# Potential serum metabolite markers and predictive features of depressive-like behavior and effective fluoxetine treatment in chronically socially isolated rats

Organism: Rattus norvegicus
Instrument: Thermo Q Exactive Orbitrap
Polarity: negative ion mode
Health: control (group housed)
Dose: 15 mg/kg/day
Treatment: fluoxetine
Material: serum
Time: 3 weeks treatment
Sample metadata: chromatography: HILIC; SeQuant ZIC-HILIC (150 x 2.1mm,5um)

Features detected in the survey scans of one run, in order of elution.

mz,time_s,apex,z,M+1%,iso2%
218.067,180,7.6e4,-,-,-
170.022,180,7.1e4,-,-,-
218.997,180,7.0e4,-,-,-
373.150,180,6.7e4,-,-,-
94.996,180,4.1e4,-,-,-
213.014,180,4.0e4,-,-,-
128.075,180,3.9e4,-,-,-
232.083,180,3.8e4,-,-,-
143.036,180,3.5e4,-,-,-
305.124,180,3.4e4,-,-,-
278.099,180,2.8e4,-,-,-
234.045,180,2.6e4,-,-,-
196.023,180,2.5e4,-,-,-
371.135,180,2.1e4,-,-,-
173.010,183,1.9e5,-,-,-
164.052,183,1.7e5,-,-,-
363.166,183,1.6e5,-,-,-
147.031,183,1.0e5,-,-,-
412.117,183,5.7e4,1,28,-
228.985,183,5.6e4,-,-,-
136.993,183,5.4e4,-,-,-
111.010,183,3.5e4,-,-,-
89.042,183,1.3e4,-,-,-
240.034,186,4.5e5,1,9,-
197.013,186,1.6e5,-,-,-
486.017,186,1.4e5,-,-,-
230.013,186,1.1e5,-,-,-
270.059,186,4.6e4,-,-,-
331.013,186,3.1e4,-,-,-
135.021,186,2.9e4,-,-,-
99.927,186,2.7e4,-,-,-
273.979,186,2.4e4,-,-,-
116.922,186,1.4e4,-,-,-
239.077,190,2.3e5,1,11,-
266.994,190,1.1e5,-,-,-
228.034,190,1.1e5,-,-,-
201.089,190,1.0e5,-,-,-
110.959,190,9.8e4,-,-,-
243.016,190,5.9e4,-,-,-
414.096,190,5.4e4,-,-,-
155.013,190,4.5e4,-,-,-
261.059,190,4.2e4,-,-,-
428.066,190,4.1e4,-,-,-
431.210,190,3.7e4,-,-,-
318.138,190,2.1e4,-,-,-
101.935,190,1.8e4,-,-,-
176.994,190,1.6e4,-,-,-
491.032,193,3.2e5,1,20,-
513.014,193,1.6e5,-,-,-
324.969,193,1.1e5,-,-,-
133.993,193,1.1e5,-,-,-
508.059,193,6.7e4,-,-,-
744.309,193,3.3e4,-,-,-
162.840,193,2.7e4,-,-,-
61.254,193,2.7e4,-,-,-
385.940,193,2.3e4,-,-,-
206.046,196,3.2e5,1,10,-
489.016,196,1.1e5,-,-,-
543.118,196,4.7e4,-,-,-
510.998,196,4.5e4,-,-,-
322.954,196,2.2e4,-,-,-
742.294,196,1.5e4,-,-,-
118.017,196,1.2e4,-,-,-
360.093,199,8.5e4,-,-,-
417.140,199,8.3e4,-,-,-
281.089,199,6.0e4,-,-,-
595.203,199,5.8e4,-,-,-
92.976,199,1.2e4,-,-,-
316.739,203,1.6e5,-,-,-
182.031,203,1.0e5,-,-,-
246.066,203,5.8e4,-,-,-
171.042,206,4.6e5,-,-,-
373.150,206,9.7e4,-,-,-
240.980,206,9.6e4,-,-,-
183.050,206,7.6e4,-,-,-
496.274,209,5.3e5,-,-,-
229.039,209,5.0e5,-,-,-
128.934,209,4.6e5,-,-,-
164.036,209,4.4e5,-,-,-
152.012,209,4.4e5,-,-,-
145.052,209,4.4e5,-,-,-
230.997,209,4.3e5,-,-,-
86.000,209,4.3e5,-,-,-
165.024,209,4.3e5,-,-,-
112.987,209,4.2e5,-,-,-
101.025,209,3.6e5,-,-,-
79.956,209,3.0e5,-,-,-
134.050,209,2.8e5,-,-,-
205.036,209,2.7e5,-,-,-
131.036,209,2.6e5,-,-,-
257.078,209,2.5e5,-,-,-
200.057,209,2.2e5,-,-,-
243.099,209,2.2e5,-,-,-
201.023,209,2.2e5,-,-,-
159.067,209,2.0e5,-,-,-
108.023,209,2.0e5,-,-,-
100.935,209,1.9e5,-,-,-
174.078,209,1.9e5,-,-,-
142.052,209,1.8e5,-,-,-
177.078,209,1.8e5,-,-,-
265.147,209,1.8e5,-,-,-
131.073,209,1.7e5,-,-,-
205.072,209,1.7e5,-,-,-
166.052,209,1.5e5,-,-,-
173.046,209,1.5e5,-,-,-
412.117,209,1.5e5,-,-,-
579.390,209,1.3e5,-,-,-
191.057,209,1.2e5,-,-,-
96.010,209,1.2e5,-,-,-
293.176,209,1.2e5,-,-,-
165.056,209,1.2e5,-,-,-
203.003,209,1.2e5,-,-,-
512.268,209,1.1e5,-,-,-
309.174,209,1.1e5,-,-,-
105.021,209,1.1e5,-,-,-
147.067,209,1.1e5,-,-,-
231.932,209,1.1e5,-,-,-
121.067,209,9.7e4,-,-,-
885.551,209,9.4e4,1,76,-
177.041,209,9.0e4,-,-,-
130.931,209,7.2e4,-,-,-
187.098,209,7.2e4,-,-,-
189.077,209,6.8e4,-,-,-
114.021,209,6.5e4,-,-,-
292.086,209,6.3e4,-,-,-
166.016,209,5.8e4,-,-,-
153.020,209,4.7e4,-,-,-
284.968,212,5.5e5,-,-,-
325.092,212,5.4e5,-,-,-
122.977,212,5.0e5,-,-,-
267.072,212,4.8e5,-,-,-
71.014,212,4.5e5,-,-,-
162.057,212,4.3e5,-,-,-
199.073,212,4.1e5,-,-,-
116.930,212,3.1e5,-,-,-
291.108,212,3.0e5,-,-,-
178.052,212,2.3e5,-,-,-
345.155,212,2.2e5,-,-,-
83.025,212,2.1e5,-,-,-
171.984,212,2.1e5,-,-,-
593.369,212,1.8e5,-,-,-
163.062,212,1.8e5,-,-,-
325.184,212,1.7e5,-,-,-
203.057,212,1.6e5,-,-,-
255.992,212,1.6e5,-,-,-
311.168,212,1.6e5,-,-,-
144.924,212,1.6e5,-,-,-
287.125,212,1.5e5,-,-,-
174.042,212,1.5e5,-,-,-
175.062,212,1.4e5,-,-,-
133.015,212,1.4e5,-,-,-
113.026,212,1.4e5,-,-,-
209.068,212,1.3e5,-,-,-
120.902,212,1.3e5,-,-,-
218.068,212,1.1e5,-,-,-
339.200,212,9.9e4,-,-,-
140.987,212,8.8e4,-,-,-
857.519,212,8.6e4,-,-,-
688.936,212,8.6e4,-,-,-
151.041,212,8.3e4,-,-,-
135.030,212,7.9e4,-,-,-
117.930,212,7.0e4,-,-,-
198.023,212,6.9e4,-,-,-
158.083,212,6.8e4,-,-,-
425.181,212,6.6e4,-,-,-
122.026,212,6.2e4,-,-,-
161.023,212,5.6e4,-,-,-
99.046,212,5.3e4,-,-,-
113.001,212,4.0e4,-,-,-
91.004,215,5.0e5,-,-,-
118.905,215,3.8e5,-,-,-
100.005,215,3.6e5,-,-,-
79.957,215,3.5e5,-,-,-
216.963,215,2.9e5,-,-,-
99.010,215,2.5e5,-,-,-
216.946,215,1.8e5,-,-,-
63.992,215,1.1e5,-,-,-
136.893,215,1.1e5,-,-,-
178.881,215,1.0e5,-,-,-
135.896,215,8.4e4,-,-,-
180.880,215,8.1e4,-,-,-
119.002,215,7.2e4,-,-,-
89.019,215,6.5e4,-,-,-
89.035,215,6.4e4,-,-,-
218.997,219,4.8e5,-,-,-
407.029,219,3.9e5,-,-,-
134.896,219,3.8e5,-,-,-
116.908,219,3.6e5,-,-,-
287.058,222,1.8e5,-,-,-
182.031,222,1.2e5,-,-,-
317.068,222,7.3e4,-,-,-
188.951,222,6.5e4,-,-,-
185.023,225,3.2e5,-,-,-
160.992,225,3.1e5,-,-,-
164.892,225,2.9e4,-,-,-
116.037,228,2.2e5,-,-,-
301.959,228,1.6e5,-,-,-
239.078,228,1.4e5,-,-,-
149.047,228,1.4e5,-,-,-
74.025,228,1.2e5,-,-,-
